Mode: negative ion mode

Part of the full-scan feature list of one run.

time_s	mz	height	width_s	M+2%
990	368.972	1.0e1	8	-
990	1002.283	4.1e0	7	-
992	116.755	4.1e0	9	-
992	117.878	3.8e0	7	-
993	118.929	1.4e1	12	-
993	145.923	3.0e0	10	-
994	325.197	8.1e0	10	-
994	154.950	3.0e0	6	-
995	116.093	1.5e1	13	-
995	128.034	5.1e0	8	-
995	156.894	3.0e0	7	-
995	101.564	2.0e0	6	-
996	101.858	2.0e0	8	-
996	116.989	2.0e0	7	-
997	144.881	4.1e0	6	-
998	384.708	9.1e0	5	-
998	277.150	6.6e0	3	-
998	187.090	4.1e0	7	-
998	119.058	3.0e0	5	-
998	154.950	3.0e0	6	-
999	116.033	4.1e0	9	-
999	101.517	3.0e0	8	-
999	155.950	2.0e0	8	-
1000	185.860	4.9e0	9	-
1001	132.994	1.2e1	10	-
1001	102.930	9.1e0	11	-
1001	100.851	4.1e0	8	-
1001	312.836	2.0e0	8	-
1002	168.987	9.1e0	5	-
1002	115.689	4.1e0	10	-
1003	383.713	1.2e1	5	-
1003	125.927	6.4e0	6	-
1003	116.802	6.0e0	9	-
1003	681.523	5.1e0	7	-
1003	145.919	4.0e0	8	-
1003	100.813	2.0e0	6	-
1004	325.185	1.0e1	5	-
1004	368.984	1.0e1	7	-
1004	117.218	4.1e0	7	-
1005	184.863	1.1e1	10	-
